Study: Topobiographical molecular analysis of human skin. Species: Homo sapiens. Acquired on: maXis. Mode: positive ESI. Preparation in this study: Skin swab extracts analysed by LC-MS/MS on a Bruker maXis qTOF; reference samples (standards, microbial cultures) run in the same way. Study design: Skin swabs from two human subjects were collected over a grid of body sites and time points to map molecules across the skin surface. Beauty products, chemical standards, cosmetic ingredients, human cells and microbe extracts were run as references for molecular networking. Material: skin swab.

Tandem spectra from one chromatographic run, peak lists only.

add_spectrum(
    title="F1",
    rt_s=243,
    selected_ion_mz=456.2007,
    peak_mz=[128.081,131.071,189.034,198.139,227.122,261.114,309.206,326.121,409.215,453.208],
    height=[561,537,488,537,463,829,488,537,561,1000]
)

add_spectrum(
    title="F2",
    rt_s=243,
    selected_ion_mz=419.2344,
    peak_mz=[105.074,157.085,171.105,172.104,189.111,213.112,214.117,227.130,231.121,245.141,383.209,384.211,401.216,402.221],
    height=[106,161,116,87,257,302,116,579,328,469,325,132,1000,145]
)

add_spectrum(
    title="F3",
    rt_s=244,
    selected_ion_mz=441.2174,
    peak_mz=[143.090,156.074,157.079,159.124,161.094,176.080,196.124,233.133,258.098,261.109,307.161,317.182,326.150,387.214],
    height=[585,634,512,659,488,488,537,927,1000,756,512,561,561,488]
)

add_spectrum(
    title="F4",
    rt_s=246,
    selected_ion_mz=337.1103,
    peak_mz=[91.053,121.098,123.042,139.052,151.100,161.094,161.134,163.154,184.073,207.136,237.144,308.140,335.177,335.226],
    height=[600,657,571,571,800,628,571,628,714,571,600,628,886,1000]
)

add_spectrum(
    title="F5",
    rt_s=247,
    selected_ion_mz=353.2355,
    peak_mz=[121.098,151.112,171.090,173.085,195.076,202.119,218.154,221.119,225.113,225.143,277.177,277.220,284.114,351.215],
    height=[253,242,222,242,192,212,242,212,202,232,242,222,192,1000]
)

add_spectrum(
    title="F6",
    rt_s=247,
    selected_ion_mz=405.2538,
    peak_mz=[125.096,144.079,189.114,216.089,217.143,218.143,227.129,245.139,246.139,369.228,370.234,387.236,388.242,389.240],
    height=[76,65,145,56,225,73,145,304,84,352,104,1000,242,67]
)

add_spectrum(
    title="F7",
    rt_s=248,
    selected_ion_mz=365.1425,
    peak_mz=[117.065,127.111,151.070,183.108,236.092,267.040,295.096,331.191,335.657,338.120,347.221,362.255,363.172,363.204],
    height=[679,1000,714,857,857,857,964,643,785,750,679,714,785,643]
)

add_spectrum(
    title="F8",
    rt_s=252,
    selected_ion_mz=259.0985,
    peak_mz=[102.063,109.067,113.060,127.057,150.102,164.076,181.120,184.078,195.137,234.954,250.137,257.249],
    height=[500,345,362,414,345,604,328,448,345,328,431,1000]
)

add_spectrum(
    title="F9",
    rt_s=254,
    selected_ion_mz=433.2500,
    peak_mz=[97.101,116.037,125.097,171.102,189.114,227.127,228.131,245.138,246.143,397.222,398.224,415.232,416.234,433.254],
    height=[86,54,63,82,145,685,164,1000,119,333,119,639,122,113]
)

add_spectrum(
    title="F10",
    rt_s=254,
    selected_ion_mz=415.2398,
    peak_mz=[119.089,121.070,131.016,163.083,171.101,189.117,190.116,213.107,227.127,228.131,245.138,323.201,365.132,397.222],
    height=[277,297,277,277,366,445,297,218,1000,455,317,218,277,267]
)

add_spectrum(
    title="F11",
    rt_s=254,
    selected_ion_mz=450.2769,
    peak_mz=[117.071,179.002,189.054,227.126,228.132,245.139,246.140,352.028,366.014,397.225,398.223,415.232,416.233,450.273],
    height=[88,95,169,736,187,1000,127,88,109,204,123,824,218,134]
)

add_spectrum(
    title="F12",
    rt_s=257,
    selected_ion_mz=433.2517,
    peak_mz=[125.097,171.101,189.111,227.127,228.133,235.139,245.138,397.221,398.227,415.233,416.236,417.265,431.212,433.254],
    height=[118,103,94,1000,106,129,656,412,129,971,418,112,91,200]
)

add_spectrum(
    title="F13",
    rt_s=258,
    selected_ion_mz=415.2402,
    peak_mz=[97.100,125.097,135.081,149.061,171.101,177.087,189.112,209.118,211.170,227.130,228.129,370.157,397.219,413.261],
    height=[394,270,180,189,918,180,492,328,213,1000,197,213,787,254]
)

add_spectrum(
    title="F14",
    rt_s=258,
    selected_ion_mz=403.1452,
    peak_mz=[155.030,165.053,183.028,241.053,269.048,284.065,287.061,301.065,315.047,327.047,327.083,385.227,388.115,401.234],
    height=[547,566,510,566,1000,547,566,906,661,830,661,679,736,830]
)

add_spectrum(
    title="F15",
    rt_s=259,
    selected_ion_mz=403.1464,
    peak_mz=[125.064,149.061,165.055,245.137,261.928,278.128,301.079,315.056,327.044,327.085,343.088,359.000,388.110,393.194],
    height=[368,382,573,368,382,1000,397,544,573,441,515,382,382,397]
)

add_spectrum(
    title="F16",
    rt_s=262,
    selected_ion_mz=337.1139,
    peak_mz=[151.153,209.023,239.108,318.177,319.342,334.296,335.178],
    height=[666,576,666,757,697,666,1000]
)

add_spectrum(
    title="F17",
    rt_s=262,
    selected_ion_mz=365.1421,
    peak_mz=[184.070,195.098,205.118,219.104,267.235,273.167,345.212,347.228,363.179,365.137],
    height=[62,62,65,78,75,68,62,62,101,1000]
)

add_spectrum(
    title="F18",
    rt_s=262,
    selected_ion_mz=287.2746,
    peak_mz=[106.030,113.136,136.123,181.075,187.174,225.853,226.077,226.217,227.222,265.250,270.241,271.247,285.284,287.270],
    height=[37,28,37,29,38,32,31,1000,126,29,164,60,75,440]
)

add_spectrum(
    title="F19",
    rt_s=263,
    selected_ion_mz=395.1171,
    peak_mz=[97.993,139.113,149.093,159.112,177.103,211.135,257.029,293.234,333.032,347.099,352.696,361.241,380.079,393.187],
    height=[575,700,575,700,725,725,575,575,600,600,575,1000,900,625]
)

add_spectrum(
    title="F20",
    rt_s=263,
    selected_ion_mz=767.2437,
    peak_mz=[201.123,300.993,308.168,365.061,366.068,394.019,395.111,396.113,397.110,486.841,511.083,521.337,672.618,694.395],
    height=[70,73,70,131,80,70,1000,331,76,73,76,70,73,108]
)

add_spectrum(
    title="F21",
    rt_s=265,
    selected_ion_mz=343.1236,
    peak_mz=[105.034,125.025,133.064,153.018,163.075,164.075,193.120,249.186,257.083,285.077,291.202,293.217,313.070,328.095],
    height=[393,255,286,699,1000,204,332,199,204,235,199,281,592,327]
)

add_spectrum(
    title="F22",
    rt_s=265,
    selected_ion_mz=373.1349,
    peak_mz=[163.075,165.054,295.060,296.068,298.048,299.050,311.096,313.070,314.071,315.087,327.052,355.081,358.100,371.258],
    height=[737,579,596,737,614,754,579,562,562,649,737,596,1000,562]
)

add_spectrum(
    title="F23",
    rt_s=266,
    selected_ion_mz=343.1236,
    peak_mz=[105.034,133.065,153.019,163.075,179.002,181.017,183.060,284.067,285.072,301.077,313.072,328.089,341.275,343.119],
    height=[96,39,115,340,48,58,38,87,54,54,97,41,58,1000]
)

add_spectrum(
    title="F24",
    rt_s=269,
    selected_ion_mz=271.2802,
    peak_mz=[107.083,117.994,149.095,173.132,199.126,215.178,218.995,240.231,241.236,249.100,254.249,255.251,261.041,269.138],
    height=[71,55,52,68,52,71,52,1000,123,66,58,58,55,63]
)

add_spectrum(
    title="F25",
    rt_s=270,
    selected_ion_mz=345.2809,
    peak_mz=[105.033,106.036,141.088,163.075,163.104,164.082,205.126,226.217,227.221,228.219,246.016,252.238,262.125,306.123],
    height=[76,29,25,250,33,22,25,1000,197,79,22,22,24,22]
)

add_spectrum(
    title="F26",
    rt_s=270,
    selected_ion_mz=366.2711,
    peak_mz=[121.102,135.121,149.129,158.080,170.081,210.108,233.063,243.102,261.093,275.082,305.250,328.087,348.248,364.170],
    height=[333,288,288,636,288,333,303,500,318,303,303,303,1000,318]
)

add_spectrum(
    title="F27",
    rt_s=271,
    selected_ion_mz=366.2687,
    peak_mz=[109.009,125.137,151.097,160.118,173.135,199.131,225.151,246.974,258.053,325.108,333.250,347.193,348.257,366.264],
    height=[160,216,152,192,160,208,184,176,176,176,176,168,336,1000]
)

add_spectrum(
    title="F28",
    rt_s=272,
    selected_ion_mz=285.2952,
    peak_mz=[79.881,97.102,101.061,104.078,135.116,153.090,166.059,189.168,226.214,234.068,240.233,241.238,262.244,265.211],
    height=[38,36,45,40,86,41,38,47,38,40,1000,221,38,40]
)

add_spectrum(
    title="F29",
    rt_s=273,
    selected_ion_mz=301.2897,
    peak_mz=[240.232,241.236,254.249],
    height=[1000,228,34]
)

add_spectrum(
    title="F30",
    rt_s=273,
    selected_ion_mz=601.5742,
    peak_mz=[102.069,133.089,146.102,168.106,177.113,183.170,221.134,227.140,240.232,241.237,265.162,301.286,302.289,365.132],
    height=[41,60,44,53,77,56,48,45,628,117,65,1000,90,81]
)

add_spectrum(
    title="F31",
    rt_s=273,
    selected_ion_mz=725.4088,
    peak_mz=[133.091,240.235,241.228,262.210,323.266,324.274,343.292,365.279,366.284,388.733,451.277,556.309,707.745,725.414],
    height=[75,93,108,129,1000,147,93,168,78,81,78,78,75,102]
)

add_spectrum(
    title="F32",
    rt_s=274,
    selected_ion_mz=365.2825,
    peak_mz=[95.085,110.074,115.084,126.054,154.115,184.089,201.168,240.231,262.214,263.217,307.274,308.286,325.241,365.278],
    height=[70,56,62,85,68,73,59,56,220,79,161,82,70,1000]
)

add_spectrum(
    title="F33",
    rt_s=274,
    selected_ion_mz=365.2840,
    peak_mz=[109.065,126.053,135.047,141.090,157.115,262.214,305.167,307.272,308.270,321.292,343.213,345.160,347.736,363.262],
    height=[137,162,127,107,112,1000,112,320,254,279,127,132,117,132]
)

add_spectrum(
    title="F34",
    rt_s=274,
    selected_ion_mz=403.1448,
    peak_mz=[189.118,284.066,287.058,296.068,297.076,311.055,313.073,317.099,326.081,329.066,330.088,354.079,366.219,403.139],
    height=[81,74,78,81,69,113,83,78,69,88,97,90,65,1000]
)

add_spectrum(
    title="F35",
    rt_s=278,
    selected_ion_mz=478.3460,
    peak_mz=[104.025,185.091,195.153,261.105,295.144,316.230,316.285,317.288,325.130,358.294,378.055,422.255,458.298,475.796],
    height=[124,119,113,108,113,124,1000,314,149,108,108,108,113,108]
)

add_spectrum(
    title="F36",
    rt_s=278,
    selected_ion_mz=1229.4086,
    peak_mz=[236.160,395.075,396.072,410.099,411.101,425.121,426.126,427.134,827.250,828.257,829.254,830.253,831.262,984.971],
    height=[33,307,82,213,31,1000,244,39,452,313,77,56,34,32]
)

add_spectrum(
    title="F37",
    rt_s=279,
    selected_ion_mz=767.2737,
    peak_mz=[151.043,237.151,243.152,251.153,357.717,363.196,365.099,365.136,366.098,366.139,395.077,425.122,426.126,427.122],
    height=[99,92,113,102,117,99,491,1000,141,293,212,809,325,152]
)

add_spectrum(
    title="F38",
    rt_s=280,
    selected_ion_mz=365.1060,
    peak_mz=[95.083,121.041,135.079,205.089,240.084,279.163,283.140,287.209,306.137,329.187,350.071,357.101,363.126,363.221],
    height=[449,449,530,429,429,469,449,490,469,429,1000,449,449,755]
)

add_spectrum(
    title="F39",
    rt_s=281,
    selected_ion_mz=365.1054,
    peak_mz=[111.082,155.144,183.108,186.066,188.160,252.112,253.981,295.117,304.227,313.088,325.113,350.074,350.243,365.101],
    height=[118,113,128,118,138,113,123,215,113,118,133,133,118,1000]
)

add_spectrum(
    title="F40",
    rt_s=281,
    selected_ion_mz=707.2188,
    peak_mz=[125.059,146.093,168.108,243.156,254.155,335.056,337.981,365.015,365.102,365.136,366.106,366.144,369.140,704.196],
    height=[81,85,112,92,108,165,85,112,1000,423,442,215,85,104]
)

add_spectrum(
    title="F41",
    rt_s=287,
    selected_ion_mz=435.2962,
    peak_mz=[165.056,259.061,289.071,299.055,311.055,317.065,327.048,339.051,345.061,360.085,373.056,403.104,418.128,433.149],
    height=[79,48,51,44,56,63,94,44,132,53,57,74,43,1000]
)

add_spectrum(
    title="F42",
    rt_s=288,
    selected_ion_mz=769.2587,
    peak_mz=[335.218,336.224,337.104,337.198,337.231,338.107,425.084,426.076,433.149,455.133,456.140,457.139,471.946,767.428],
    height=[581,109,1000,74,120,256,215,101,87,698,134,76,71,76]
)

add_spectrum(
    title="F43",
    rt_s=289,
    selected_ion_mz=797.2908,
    peak_mz=[288.292,294.833,336.696,365.136,365.192,366.146,367.142,367.214,425.081,455.132,456.132,457.139,621.364,634.226],
    height=[138,61,77,1000,82,189,63,70,153,479,169,87,63,70]
)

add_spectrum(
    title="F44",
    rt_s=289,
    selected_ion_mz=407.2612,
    peak_mz=[99.045,121.037,142.157,176.072,195.101,221.050,221.115,223.136,243.155,249.857,280.114,286.142,311.247,389.242],
    height=[190,197,153,153,161,161,175,168,146,146,183,153,153,1000]
)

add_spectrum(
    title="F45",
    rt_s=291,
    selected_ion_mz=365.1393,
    peak_mz=[95.046,159.111,167.037,171.134,215.062,215.105,220.079,248.012,303.142,335.151,346.236,365.136],
    height=[59,52,49,54,52,49,49,57,52,54,54,1000]
)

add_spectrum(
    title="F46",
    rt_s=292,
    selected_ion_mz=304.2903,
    peak_mz=[113.061,143.104,173.096,229.067,231.148,239.249,240.272,250.254,251.236,268.263,283.097,286.275,287.275,302.310],
    height=[257,152,170,134,140,134,140,140,228,725,140,1000,304,146]
)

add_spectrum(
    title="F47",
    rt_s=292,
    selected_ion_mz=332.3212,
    peak_mz=[98.984,105.034,106.040,129.012,149.060,188.123,262.225,270.277,278.187,279.226,299.236,305.059,316.286,330.236],
    height=[515,423,278,237,1000,340,247,402,247,237,237,227,278,278]
)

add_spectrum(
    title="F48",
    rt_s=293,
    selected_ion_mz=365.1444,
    peak_mz=[95.085,99.087,105.070,117.091,156.079,167.034,172.098,243.107,253.107,327.214,327.706,329.205,363.178,363.251],
    height=[606,727,727,606,697,697,636,969,606,697,606,636,1000,666]
)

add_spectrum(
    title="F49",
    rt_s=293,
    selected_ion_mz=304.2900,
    peak_mz=[145.128,222.116,256.265,260.255,263.078,264.021,268.265,269.698,281.153,286.274,287.192,287.280,289.179,298.174],
    height=[159,140,300,111,111,179,469,111,126,1000,116,193,130,130]
)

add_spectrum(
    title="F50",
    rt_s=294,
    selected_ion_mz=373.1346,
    peak_mz=[183.043,210.125,211.071,228.193,269.101,285.055,299.063,300.062,327.958,328.055,328.159,341.165,371.175,373.129],
    height=[102,91,114,91,94,102,94,177,98,110,94,94,94,1000]
)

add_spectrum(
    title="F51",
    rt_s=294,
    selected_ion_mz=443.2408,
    peak_mz=[142.053,156.997,259.149,267.947,272.897,355.100,356.113,366.307,384.144,399.171,400.179,413.174,425.261,441.215],
    height=[89,85,116,93,81,167,186,81,89,1000,167,143,89,89]
)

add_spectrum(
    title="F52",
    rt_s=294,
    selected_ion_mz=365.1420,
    peak_mz=[109.101,145.095,149.025,179.058,180.075,265.136,273.075,276.214,294.079,329.187,346.251,348.257],
    height=[913,1000,826,870,826,826,826,870,826,957,957,739]
)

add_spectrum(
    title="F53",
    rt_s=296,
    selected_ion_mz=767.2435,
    peak_mz=[107.091,132.971,135.082,173.104,178.112,183.068,249.075,365.061,395.110,396.114,418.175,438.188,554.617,713.612],
    height=[91,76,156,76,95,87,87,273,1000,116,91,153,91,95]
)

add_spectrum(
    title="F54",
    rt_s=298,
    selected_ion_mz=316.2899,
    peak_mz=[105.034,109.106,149.061,165.164,245.226,248.905,254.247,255.254,262.249,268.261,280.263,281.269,298.275,299.274],
    height=[276,98,453,98,131,89,974,134,108,128,393,108,1000,239]
)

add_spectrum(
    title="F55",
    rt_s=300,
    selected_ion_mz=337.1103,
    peak_mz=[95.011,97.070,135.077,137.095,163.074,187.885,199.173,204.097,228.917,239.129,241.932,257.150,335.221,337.106],
    height=[88,85,75,65,78,75,69,72,78,69,88,78,95,1000]
)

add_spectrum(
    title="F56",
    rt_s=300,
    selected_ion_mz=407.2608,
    peak_mz=[121.040,122.044,139.050,178.117,201.094,223.139,266.248,293.098,319.221,371.240,387.238,389.244,390.252,405.219],
    height=[728,228,155,133,161,122,133,155,122,122,161,1000,328,206]
)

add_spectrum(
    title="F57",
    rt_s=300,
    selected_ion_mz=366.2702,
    peak_mz=[132.085,139.078,145.061,147.055,160.124,170.083,195.137,210.117,211.109,213.139,268.126,278.184,348.253,349.258],
    height=[103,107,98,161,107,188,98,170,103,112,107,112,1000,268]
)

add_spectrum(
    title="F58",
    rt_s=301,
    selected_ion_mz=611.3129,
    peak_mz=[111.084,124.083,203.175,232.132,243.146,263.162,275.134,306.091,393.218,394.484,431.290,575.328,593.355,609.317],
    height=[718,743,615,666,590,564,615,564,769,666,590,590,1000,718]
)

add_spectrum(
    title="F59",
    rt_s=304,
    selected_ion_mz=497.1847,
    peak_mz=[105.035,109.102,189.086,209.122,225.080,261.108,338.124,423.252,442.221,481.264,490.300,495.228,495.258,497.180],
    height=[84,54,59,49,57,81,52,59,59,59,69,52,81,1000]
)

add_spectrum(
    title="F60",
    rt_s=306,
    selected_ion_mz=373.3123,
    peak_mz=[143.083,145.066,149.065,151.075,160.000,205.197,222.104,238.094,254.248,255.252,313.209,327.304,346.266,371.167],
    height=[39,36,38,39,36,46,38,39,1000,176,56,36,38,43]
)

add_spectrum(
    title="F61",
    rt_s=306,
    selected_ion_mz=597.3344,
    peak_mz=[109.067,157.086,174.099,247.940,283.153,287.171,293.163,317.160,358.081,369.189,407.186,478.238,571.320,595.352],
    height=[500,457,478,478,457,457,565,500,457,457,457,478,500,1000]
)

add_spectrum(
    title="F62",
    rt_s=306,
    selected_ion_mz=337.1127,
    peak_mz=[136.119,155.055,156.969,207.204,223.900,248.094,265.111,279.153,293.136,306.158,307.132,335.186,335.220],
    height=[408,408,490,470,388,408,388,470,449,429,429,470,1000]
)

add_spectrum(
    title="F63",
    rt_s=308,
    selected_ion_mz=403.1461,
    peak_mz=[135.045,136.049,231.064,259.063,283.061,285.035,287.058,315.050,329.064,330.074,357.067,373.095,388.116,401.230],
    height=[686,349,349,337,442,419,360,663,407,326,1000,407,616,511]
)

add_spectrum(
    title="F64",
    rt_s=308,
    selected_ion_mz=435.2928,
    peak_mz=[105.070,119.086,121.038,133.064,135.121,136.091,174.012,281.139,323.673,371.259,415.215,416.201,417.274,433.270],
    height=[623,642,1000,510,434,623,396,755,415,415,642,661,510,491]
)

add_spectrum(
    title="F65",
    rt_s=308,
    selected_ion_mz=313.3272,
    peak_mz=[105.034,133.106,149.061,155.111,226.131,235.164,253.019,268.264,269.267,270.269,274.117,279.232,295.219,311.180],
    height=[234,109,182,193,120,109,151,1000,292,151,130,115,172,141]
)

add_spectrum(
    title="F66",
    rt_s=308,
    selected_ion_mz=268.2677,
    peak_mz=[111.115,137.092,143.007,147.116,155.141,167.086,178.061,209.123,229.106,229.224,232.080,236.092,249.153,268.264],
    height=[84,97,84,88,88,88,92,113,92,105,92,101,92,1000]
)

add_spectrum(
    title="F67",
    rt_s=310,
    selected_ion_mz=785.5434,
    peak_mz=[268.264,269.268,270.269,371.327,372.329,373.332],
    height=[763,123,23,1000,178,34]
)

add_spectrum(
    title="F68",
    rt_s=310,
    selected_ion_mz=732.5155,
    peak_mz=[133.083,167.109,177.053,213.142,282.277,300.295,316.320,317.322,318.301,319.303,437.197,438.203,517.200,717.452],
    height=[77,87,77,84,80,177,1000,264,973,318,181,84,80,77]
)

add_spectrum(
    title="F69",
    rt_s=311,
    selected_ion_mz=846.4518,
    peak_mz=[119.086,120.091,135.083,136.081,415.209,416.213,417.222,432.236,435.239,435.281,437.193,438.191,807.976,842.348],
    height=[405,87,102,83,549,136,61,116,57,67,1000,197,61,67]
)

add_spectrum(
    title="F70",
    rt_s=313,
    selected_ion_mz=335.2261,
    peak_mz=[105.072,114.066,147.118,149.061,150.063,163.146,181.088,216.873,222.994,249.131,275.086,283.086,333.198,335.222],
    height=[103,82,71,167,82,78,71,85,71,85,71,78,135,1000]
)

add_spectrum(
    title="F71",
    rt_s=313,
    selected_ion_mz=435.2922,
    peak_mz=[112.050,120.091,135.078,147.080,177.091,186.004,246.118,291.151,399.217,415.204,417.274,418.228,425.238,433.207],
    height=[434,472,717,434,415,415,472,472,491,434,1000,434,547,642]
)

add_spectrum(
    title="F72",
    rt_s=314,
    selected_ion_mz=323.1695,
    peak_mz=[107.049,139.111,147.079,151.075,176.088,189.092,226.089,266.122,285.277,308.291,321.110,321.206,321.242,321.268],
    height=[104,121,95,176,124,92,84,87,116,116,1000,257,92,87]
)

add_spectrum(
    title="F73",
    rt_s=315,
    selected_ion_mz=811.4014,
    peak_mz=[105.070,107.044,131.095,177.089,178.099,181.102,183.116,254.162,358.820,395.204,417.188,418.192,419.197,579.404],
    height=[53,48,48,64,48,55,55,61,50,59,1000,239,116,53]
)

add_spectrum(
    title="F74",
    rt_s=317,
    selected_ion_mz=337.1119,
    peak_mz=[100.079,109.063,136.021,172.036,193.117,195.102,249.904,281.026,293.166,311.128,331.130,335.219],
    height=[107,98,88,93,112,60,88,102,102,93,88,1000]
)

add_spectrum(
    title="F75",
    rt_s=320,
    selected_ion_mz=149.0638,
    peak_mz=[97.991,105.034,106.040,130.014,149.060],
    height=[38,521,95,48,1000]
)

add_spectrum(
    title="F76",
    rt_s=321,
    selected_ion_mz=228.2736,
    peak_mz=[105.034,114.973,118.939,125.135,127.111,149.068,151.038,152.041,167.147,197.007,204.970,209.153,215.027,216.066],
    height=[562,124,151,135,130,173,1000,151,146,114,151,146,108,135]
)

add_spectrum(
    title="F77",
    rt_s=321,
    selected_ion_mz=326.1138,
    peak_mz=[93.075,105.035,149.059,150.063,267.270,268.266,285.280,290.175,304.289,305.097,309.206,309.261,310.234,316.187],
    height=[250,1000,854,250,240,354,646,240,219,219,240,250,229,271]
)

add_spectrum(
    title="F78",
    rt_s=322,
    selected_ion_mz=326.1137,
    peak_mz=[105.033,106.038,149.062,151.146,207.054,217.197,243.063,263.236,267.269,268.267,280.263,285.276,307.223,308.259],
    height=[1000,160,476,177,130,113,134,151,234,299,108,121,104,173]
)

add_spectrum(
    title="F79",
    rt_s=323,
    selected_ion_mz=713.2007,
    peak_mz=[105.035,106.039,149.058,160.988,179.007,197.012,249.047,392.690,399.075,400.076,401.090,417.086,418.095,418.126],
    height=[78,78,186,108,76,166,93,78,1000,189,116,323,137,93]
)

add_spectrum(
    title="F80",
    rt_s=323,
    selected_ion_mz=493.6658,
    peak_mz=[105.034,149.060,179.001,197.011,215.023,249.045,267.053,285.064,334.097,335.098,336.094,371.080,475.106,476.111],
    height=[130,172,32,23,24,27,31,28,1000,90,32,60,160,45]
)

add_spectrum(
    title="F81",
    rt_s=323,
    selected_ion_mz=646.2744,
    peak_mz=[105.034,149.060,150.064,315.123,316.127,332.149,337.105],
    height=[68,499,41,200,48,42,1000]
)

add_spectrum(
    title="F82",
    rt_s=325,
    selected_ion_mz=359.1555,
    peak_mz=[105.034,117.037,141.064,149.060,150.064,163.075,164.085,191.108,217.065,261.115,285.188,341.231,346.988,357.213],
    height=[427,66,69,1000,181,596,66,66,77,66,63,75,69,66]
)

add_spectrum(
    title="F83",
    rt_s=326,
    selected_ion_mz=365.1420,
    peak_mz=[105.033,135.118,141.116,145.099,154.928,164.082,165.123,185.131,209.161,213.217,219.216,220.108,319.189,333.674],
    height=[840,920,1000,800,920,920,800,800,840,800,800,840,920,880]
)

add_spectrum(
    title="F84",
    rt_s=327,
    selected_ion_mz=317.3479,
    peak_mz=[105.034,106.038,121.100,141.090,147.117,149.060,150.063,155.143,165.161,245.227,263.235,279.234,288.849,299.258],
    height=[86,35,49,32,45,1000,102,49,36,70,45,40,35,43]
)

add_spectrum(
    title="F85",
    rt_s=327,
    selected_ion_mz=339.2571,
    peak_mz=[95.085,105.035,129.973,195.106,212.091,215.181,222.089,223.102,275.113,300.315,337.105,337.234],
    height=[28,23,25,25,35,22,21,34,36,28,1000,53]
)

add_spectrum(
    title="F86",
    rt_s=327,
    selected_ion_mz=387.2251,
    peak_mz=[119.090,128.065,135.081,147.081,158.070,173.093,191.108,192.109,237.147,238.149,254.242,283.280,289.214,331.113],
    height=[71,75,102,106,71,108,1000,94,187,71,108,63,53,53]
)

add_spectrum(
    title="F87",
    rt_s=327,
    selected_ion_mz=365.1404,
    peak_mz=[121.099,165.128,179.071,179.177,205.112,215.181,277.127,320.255,322.911,323.161,329.255,342.046,363.144,365.136],
    height=[50,50,57,43,46,46,62,43,43,140,50,50,50,1000]
)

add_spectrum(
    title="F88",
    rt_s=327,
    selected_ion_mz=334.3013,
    peak_mz=[105.034,106.038,149.015,149.060,149.136,150.065,151.063,165.158,181.926,263.237,277.215,284.293,309.894,332.318],
    height=[229,32,41,1000,43,118,60,36,43,67,44,60,34,143]
)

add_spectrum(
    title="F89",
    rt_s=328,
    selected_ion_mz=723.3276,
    peak_mz=[97.014,109.065,143.054,222.146,254.051,337.103,338.111,348.213,409.200,436.168,519.314,586.291,645.308,721.398],
    height=[59,61,61,85,59,1000,160,59,69,64,61,85,120,61]
)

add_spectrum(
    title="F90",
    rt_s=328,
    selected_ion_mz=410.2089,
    peak_mz=[135.045,137.006,157.086,195.142,199.159,206.164,215.181,223.047,306.081,317.168,361.268,388.184,407.248,408.319],
    height=[714,571,628,628,628,714,600,714,829,628,686,686,657,1000]
)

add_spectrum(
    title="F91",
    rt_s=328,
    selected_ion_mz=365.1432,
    peak_mz=[101.949,105.074,107.087,108.056,185.113,189.129,195.126,199.075,204.060,215.108,216.133,223.172,256.150,357.183],
    height=[724,690,793,759,724,759,862,897,1000,690,793,690,793,862]
)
